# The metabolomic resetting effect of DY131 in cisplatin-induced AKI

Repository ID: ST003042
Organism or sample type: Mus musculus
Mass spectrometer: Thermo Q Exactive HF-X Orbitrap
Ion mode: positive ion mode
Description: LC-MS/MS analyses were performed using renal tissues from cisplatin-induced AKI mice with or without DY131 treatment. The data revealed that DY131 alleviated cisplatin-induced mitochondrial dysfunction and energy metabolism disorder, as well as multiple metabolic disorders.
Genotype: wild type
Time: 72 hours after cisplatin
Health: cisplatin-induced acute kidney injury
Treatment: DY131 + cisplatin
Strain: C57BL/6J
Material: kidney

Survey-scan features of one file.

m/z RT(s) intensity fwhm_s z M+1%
362.1 25 7.4e5 4 - -
282.1 25 7.1e5 4 - -
369.3 26 6.0e5 4 1 26
134.1 29 6.6e6 4 1 8
364.1 29 7.1e5 4 1 16
284.1 29 4.0e5 3 - -
663.4 30 3.2e6 3 1 42
536.2 30 9.2e5 3 1 46
812.7 30 7.2e5 3 1 58
795.6 30 5.3e5 3 1 52
610.2 30 4.9e5 4 1 64
682.5 31 3.1e6 4 1 44
730.5 31 2.9e6 4 1 52
385.3 31 2.0e6 4 - -
429.4 31 1.9e6 4 - -
337.3 31 1.8e6 5 - -
684.6 31 1.7e6 4 1 42
658.5 31 1.2e6 4 1 44
706.5 31 9.0e5 4 1 49
197.1 31 5.7e5 5 1 10
311.2 31 5.3e5 4 - -
680.5 31 5.3e5 4 - -
656.5 31 4.6e5 4 - -
446.4 32 1.5e6 4 1 32
430.4 32 9.6e5 4 1 26
718.6 32 8.0e5 3 1 46
408.3 32 7.5e5 3 1 30
313.3 32 6.6e5 5 1 23
428.4 32 5.2e5 4 - -
459.3 32 4.1e5 3 - -
646.6 33 2.4e6 3 1 43
628.6 33 2.2e6 3 1 49
630.6 33 7.7e5 3 1 43
648.6 33 7.4e5 3 1 40
519.5 34 6.5e6 3 - -
520.5 34 4.9e6 3 1 42
537.5 34 3.5e6 3 - -
282.3 34 3.1e6 3 1 19
538.5 34 3.0e6 3 - -
262.3 34 2.2e6 3 1 18
485.3 34 1.2e6 3 - -
502.3 34 8.1e5 3 1 27
602.6 34 7.8e5 4 - -
264.3 34 6.6e5 3 1 22
256.3 34 6.5e5 3 1 21
620.6 34 6.2e5 4 - -
144.1 35 3.9e6 5 1 8
280.3 35 2.1e6 4 1 19
372.3 35 4.5e5 5 - -
884.5 36 7.3e6 3 1 50
296.3 36 2.5e6 3 1 18
118.0 36 5.8e5 4 - -
91.1 36 5.3e5 4 - -
279.2 36 4.4e5 4 - -
337.3 37 1.6e7 3 1 25
386.3 37 1.0e7 4 1 10
339.3 37 8.5e6 3 - -
146.1 37 6.0e6 3 1 6
361.3 37 2.6e6 3 - -
180.1 37 2.1e6 4 - -
228.2 37 1.4e6 3 - -
120.1 37 1.1e6 4 - -
359.3 37 1.1e6 3 - -
86.1 37 6.9e5 4 - -
311.3 37 6.7e5 4 - -
839.6 37 6.3e5 4 - -
577.5 38 5.9e6 3 1 43
288.3 38 4.0e6 4 - -
814.6 38 2.6e6 6 - -
344.3 38 1.3e6 4 - -
132.1 38 1.2e6 4 - -
603.5 38 9.3e5 4 - -
575.5 38 9.3e5 4 - -
102.1 38 5.8e5 4 - -
208.2 38 5.8e5 5 - -
599.5 38 5.7e5 4 - -
601.5 38 4.5e5 4 - -
792.6 39 9.6e7 4 1 47
806.6 39 8.3e7 5 1 50
818.6 39 2.8e7 4 1 50
810.6 39 1.6e7 5 1 47
816.6 39 1.1e7 4 1 53
834.6 39 9.6e6 4 1 56
832.6 39 8.8e6 4 1 53
830.6 39 7.2e6 4 1 57
790.6 39 6.7e6 5 - -
766.6 39 5.4e6 4 1 44
854.6 39 2.5e6 4 1 67
764.6 39 2.1e6 5 1 54
184.1 39 1.5e6 4 - -
778.6 39 1.3e6 4 - -
772.5 39 7.4e5 6 - -
782.6 39 3.6e7 6 1 47
768.6 39 7.4e6 5 1 48
804.5 39 2.2e6 6 - -
774.5 39 1.8e6 5 1 52
748.5 39 1.2e6 8 1 63
724.5 39 1.2e6 8 - -
750.5 39 8.6e5 8 1 56
784.6 40 1.4e7 8 1 39
